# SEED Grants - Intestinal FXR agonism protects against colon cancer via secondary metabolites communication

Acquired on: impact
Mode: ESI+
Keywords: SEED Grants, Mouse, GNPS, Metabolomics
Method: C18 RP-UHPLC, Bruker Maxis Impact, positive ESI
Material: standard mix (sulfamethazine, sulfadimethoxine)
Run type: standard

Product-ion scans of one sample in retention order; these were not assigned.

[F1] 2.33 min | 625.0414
	623.031 / 35
	622.029 / 100
	558.017 / 5
	540.007 / 14
	477.991 / 5
	475.993 / 4
	393.970 / 4

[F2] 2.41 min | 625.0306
	623.032 / 32
	622.029 / 100
	558.014 / 4
	540.006 / 14
	477.991 / 6

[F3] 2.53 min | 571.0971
	303.072 / 5
	302.073 / 15
	301.073 / 100
	293.013 / 16

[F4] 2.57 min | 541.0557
	273.029 / 4
	272.035 / 9
	271.032 / 68
	157.014 / 7
	156.011 / 100
	108.045 / 11

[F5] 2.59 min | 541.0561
	273.027 / 6
	272.034 / 6
	271.032 / 61
	157.014 / 6
	156.011 / 100
	108.044 / 11

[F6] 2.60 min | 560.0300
	521.223 / 6
	451.021 / 7
	442.945 / 5
	435.974 / 5
	385.036 / 5
	363.029 / 11
	347.010 / 7
	345.006 / 8
	333.238 / 5
	329.068 / 5
	328.000 / 6
	314.991 / 10
	311.020 / 11
	310.873 / 5
	294.017 / 5
	293.015 / 100
	291.935 / 5
	271.026 / 11
	259.082 / 5
	210.021 / 5
	156.014 / 8
	147.003 / 6

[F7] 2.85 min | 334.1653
	334.162 / 14
	278.101 / 8
	275.154 / 54
	275.111 / 9
	271.091 / 7
	230.117 / 15
	229.110 / 83
	228.097 / 13
	202.117 / 14
	201.114 / 100
	201.077 / 10
	200.108 / 11
	189.056 / 7
	187.966 / 8
	172.109 / 11
	171.045 / 8
	167.025 / 7
	155.038 / 8
	151.008 / 12
	149.086 / 10
	149.061 / 28
	105.032 / 16

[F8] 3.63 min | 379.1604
	351.125 / 8
	350.128 / 54
	333.115 / 32
	332.114 / 100
	291.103 / 5
	290.103 / 20
	287.943 / 5
	276.123 / 4
	273.102 / 8
	272.092 / 25
	244.095 / 7
	229.111 / 4
	217.112 / 10
	203.993 / 4
	201.115 / 15
	201.083 / 4
	200.105 / 13
	194.119 / 16
	161.118 / 4
	149.056 / 6
	149.018 / 6
	115.962 / 7

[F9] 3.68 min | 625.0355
	623.031 / 37
	622.029 / 100
	558.018 / 4
	540.007 / 16
	477.990 / 5

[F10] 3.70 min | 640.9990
	624.643 / 27
	622.038 / 23
	603.033 / 36
	602.023 / 100
	542.011 / 28
	524.042 / 21
	518.012 / 19
	492.961 / 20
	475.025 / 33
	470.176 / 25
	458.885 / 19
	417.711 / 20
	408.956 / 19
	400.112 / 24
	393.974 / 25
	310.062 / 22
	245.023 / 21
	158.958 / 20
	104.050 / 27
	101.063 / 24

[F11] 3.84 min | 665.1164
	659.099 / 7
	645.105 / 21
	613.079 / 4
	405.011 / 5
	385.046 / 10
	373.054 / 8
	356.101 / 6
	356.043 / 20
	355.046 / 100
	354.182 / 4
	351.181 / 5
	349.031 / 8
	333.066 / 10
	312.083 / 4
	311.078 / 8

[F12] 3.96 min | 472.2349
	383.046 / 5
	368.984 / 5
	368.781 / 5
	365.148 / 5
	323.228 / 5
	293.108 / 5
	293.074 / 5
	254.897 / 5
	253.052 / 6
	246.953 / 5
	231.114 / 7
	216.864 / 5
	195.071 / 5
	189.012 / 5
	184.107 / 21
	183.102 / 100
	182.092 / 5
	177.067 / 6
	174.024 / 6

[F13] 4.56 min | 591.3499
	279.193 / 19
	278.190 / 100
	233.132 / 19

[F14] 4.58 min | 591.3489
	279.193 / 20
	278.190 / 100
	233.132 / 33

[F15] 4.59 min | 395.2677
	393.215 / 7
	352.947 / 9
	352.120 / 6
	345.187 / 7
	333.171 / 6
	320.964 / 6
	306.941 / 7
	304.002 / 8
	285.011 / 6
	281.065 / 6
	278.187 / 6
	249.093 / 6
	238.058 / 6
	227.935 / 6
	206.979 / 6
	202.049 / 7
	188.960 / 6
	184.989 / 7
	135.991 / 5
	123.082 / 8
	119.084 / 11
	118.086 / 100

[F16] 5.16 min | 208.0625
	200.108 / 4
	185.113 / 7
	184.112 / 100
	156.078 / 10
	152.070 / 5
	146.973 / 5
	144.030 / 5
	142.061 / 5
	105.041 / 6

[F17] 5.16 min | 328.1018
	328.097 / 28
	319.098 / 15
	316.082 / 13
	313.212 / 4
	310.083 / 5
	298.078 / 9
	294.098 / 4
	286.104 / 23
	280.066 / 10
	276.092 / 7
	274.066 / 4
	270.100 / 6
	269.099 / 22
	268.096 / 100
	212.107 / 37
	184.113 / 9

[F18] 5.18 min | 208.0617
	205.006 / 11
	203.023 / 10
	196.111 / 11
	185.116 / 13
	184.112 / 100
	159.078 / 10
	157.085 / 11
	130.998 / 10
	125.082 / 9
	107.052 / 11
	100.991 / 10

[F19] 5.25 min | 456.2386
	184.103 / 11
	183.102 / 100
	182.097 / 11

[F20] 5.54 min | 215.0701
	213.110 / 17
	212.106 / 100
	200.107 / 5
	190.119 / 7
	189.115 / 12
	185.118 / 10
	184.112 / 96
	162.090 / 22
	156.080 / 6
	147.070 / 5
	128.063 / 4

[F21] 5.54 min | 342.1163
	342.115 / 6
	335.099 / 4
	334.096 / 23
	333.111 / 6
	328.099 / 10
	319.096 / 8
	316.085 / 13
	314.085 / 10
	305.079 / 6
	298.075 / 10
	294.100 / 10
	286.107 / 20
	280.064 / 5
	276.090 / 9
	269.100 / 16
	268.096 / 100
	258.079 / 6
	240.068 / 4
	212.106 / 14
	184.112 / 7

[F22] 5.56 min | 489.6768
	489.676 / 10
	388.105 / 11
	343.120 / 9
	342.116 / 100
	334.103 / 8
	333.111 / 72
	329.103 / 5
	328.101 / 59
	319.096 / 33
	316.085 / 5
	314.085 / 30
	305.081 / 14
	286.107 / 8
	269.099 / 8
	268.096 / 49

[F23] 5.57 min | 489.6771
	489.676 / 8
	388.106 / 14
	378.086 / 5
	370.095 / 6
	343.120 / 9
	342.117 / 100
	334.099 / 12
	333.111 / 71
	329.104 / 6
	328.101 / 67
	319.096 / 36
	316.085 / 7
	314.086 / 40
	305.081 / 17
	298.076 / 5
	294.100 / 5
	286.107 / 11
	276.090 / 4
	269.100 / 11
	268.096 / 67

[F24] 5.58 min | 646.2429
	342.117 / 11
	337.123 / 7
	336.120 / 100
	333.112 / 7
	314.138 / 7
	286.107 / 8
	269.100 / 7
	268.097 / 38

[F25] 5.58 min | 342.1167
	335.100 / 5
	334.096 / 33
	333.112 / 5
	328.100 / 8
	319.097 / 6
	316.086 / 16
	314.084 / 11
	305.081 / 6
	298.075 / 12
	294.101 / 14
	287.110 / 5
	286.107 / 25
	280.066 / 6
	276.090 / 10
	269.100 / 17
	268.097 / 100
	258.080 / 6
	240.069 / 6
	212.106 / 20
	184.112 / 10

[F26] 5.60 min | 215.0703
	213.106 / 23
	212.108 / 74
	200.106 / 7
	197.013 / 9
	196.109 / 13
	189.083 / 7
	188.105 / 16
	185.114 / 17
	184.112 / 100
	182.100 / 10
	172.110 / 6
	167.074 / 7
	167.031 / 8
	159.111 / 6
	154.081 / 8
	150.978 / 8
	149.066 / 7
	149.014 / 9
	147.048 / 9
	146.060 / 7
	137.008 / 7
	133.928 / 10

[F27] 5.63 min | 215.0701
	213.109 / 30
	212.106 / 69
	190.128 / 15
	190.059 / 15
	187.961 / 13
	185.113 / 28
	185.088 / 16
	184.111 / 100
	176.106 / 16
	175.120 / 13
	172.081 / 15
	168.082 / 22
	162.131 / 18
	156.072 / 16
	143.072 / 28
	135.023 / 19
	134.092 / 14
	131.940 / 13
	130.999 / 16
	117.933 / 17
	110.912 / 14

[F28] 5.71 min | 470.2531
	198.124 / 11
	197.118 / 100
	196.111 / 7
	183.103 / 12

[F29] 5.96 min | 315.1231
	310.927 / 7
	286.105 / 27
	271.108 / 5
	269.103 / 15
	268.256 / 5
	268.095 / 100
	257.906 / 8
	225.861 / 5
	223.993 / 5
	212.108 / 23
	184.113 / 8
	179.996 / 5
	175.029 / 8
	168.991 / 6
	163.073 / 5
	151.151 / 6
	150.056 / 5
	149.063 / 60
	133.930 / 5
	120.079 / 6
	106.045 / 5
	105.034 / 47

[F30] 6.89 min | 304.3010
	304.297 / 100
	261.141 / 8
	243.881 / 10
	242.842 / 6
	241.101 / 6
	238.873 / 6
	233.101 / 6
	216.074 / 7
	215.098 / 6
	210.888 / 11
	210.839 / 6
	197.968 / 5
	166.980 / 10
	162.959 / 6
	157.893 / 6
	133.978 / 6
	130.935 / 7
	126.099 / 5
	116.975 / 7
	113.025 / 6

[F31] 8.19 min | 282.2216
	282.224 / 83
	256.894 / 12
	248.906 / 12
	246.903 / 40
	238.881 / 21
	230.885 / 9
	228.896 / 9
	226.895 / 28
	224.883 / 10
	220.864 / 9
	212.874 / 13
	211.133 / 16
	210.881 / 9
	210.125 / 14
	208.883 / 20
	202.872 / 36
	192.874 / 40
	170.098 / 9
	135.968 / 9
	135.098 / 16
	134.095 / 100
	115.963 / 15

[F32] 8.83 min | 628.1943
	373.082 / 26
	371.103 / 18
	361.024 / 21
	360.029 / 11
	359.032 / 33
	357.059 / 28
	356.073 / 56
	355.072 / 100
	303.025 / 25
	301.062 / 16
	300.065 / 33
	299.061 / 60
	286.010 / 19
	285.010 / 42
	281.049 / 22
	266.994 / 15
	227.025 / 11
	225.042 / 49
	224.069 / 13
	223.065 / 46
	173.029 / 11
	167.060 / 13

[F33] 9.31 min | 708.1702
	708.172 / 89
	622.031 / 11
	592.561 / 6
	439.277 / 6
	378.076 / 7
	374.097 / 6
	361.020 / 8
	360.027 / 10
	358.073 / 12
	357.069 / 13
	355.069 / 7
	301.063 / 7
	300.069 / 5
	288.009 / 5
	269.997 / 6
	264.284 / 5
	242.969 / 6
	223.064 / 6
	197.138 / 6
	185.074 / 12
	184.074 / 100
	169.051 / 7

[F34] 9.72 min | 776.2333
	445.127 / 12
	431.090 / 10
	429.092 / 20
	372.104 / 19
	371.103 / 31
	359.029 / 36
	357.062 / 9
	356.069 / 20
	355.068 / 100
	341.020 / 16
	301.061 / 12
	300.060 / 15
	299.063 / 31
	297.083 / 11
	285.013 / 19
	281.049 / 10
	225.044 / 17
	224.068 / 17
	223.064 / 41
	187.056 / 9
	167.055 / 20
	149.043 / 9

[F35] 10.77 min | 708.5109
	705.426 / 5
	665.459 / 8
	664.453 / 14
	663.451 / 67
	609.392 / 10
	608.392 / 30
	607.392 / 72
	553.337 / 15
	552.332 / 37
	551.328 / 100
	497.273 / 7
	496.270 / 32
	495.265 / 93
	440.209 / 11
	439.204 / 26

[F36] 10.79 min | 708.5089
	664.467 / 23
	663.450 / 42
	611.409 / 8
	609.594 / 7
	609.395 / 12
	608.401 / 32
	607.390 / 100
	553.337 / 6
	552.329 / 24
	551.329 / 89
	517.090 / 6
	496.269 / 30
	495.264 / 82
	442.127 / 6
	439.202 / 11
	330.991 / 7
	312.112 / 6
	308.911 / 7
	286.992 / 7
	273.940 / 6
	196.050 / 8
	175.041 / 9

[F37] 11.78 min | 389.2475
	389.252 / 100
	387.265 / 19
	387.232 / 17
	387.193 / 8
	343.076 / 7
	333.230 / 7
	331.202 / 7
	226.086 / 9
	204.982 / 5
	184.888 / 7
	118.995 / 6

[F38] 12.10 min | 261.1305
	261.130 / 100
	220.130 / 4
	218.170 / 5
	217.131 / 6
	206.099 / 5
	202.137 / 6
	190.134 / 6
	189.090 / 8
	184.103 / 8
	162.105 / 4
	161.100 / 4
	151.109 / 4
	148.095 / 6
	145.079 / 4
	144.058 / 5
	143.043 / 6
	133.060 / 5
	107.054 / 5

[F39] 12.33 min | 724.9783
	713.951 / 8
	711.954 / 14
	704.958 / 7
	703.961 / 41
	702.971 / 14
	701.962 / 100
	685.940 / 5
	683.950 / 24
	681.954 / 13
	602.020 / 7
	582.013 / 9

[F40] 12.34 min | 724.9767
	724.977 / 5
	713.951 / 5
	711.956 / 14
	704.964 / 5
	703.958 / 36
	702.966 / 17
	701.961 / 100
	685.947 / 5
	683.954 / 24
	681.959 / 10
	602.024 / 7
	582.016 / 15

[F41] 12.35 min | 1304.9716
	1304.973 / 19
	713.954 / 6
	711.956 / 12
	703.961 / 39
	702.964 / 18
	701.960 / 100
	685.950 / 8
	683.952 / 19

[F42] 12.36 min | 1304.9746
	1304.968 / 17
	711.957 / 9
	703.959 / 33
	702.966 / 9
	701.964 / 100
	683.949 / 20
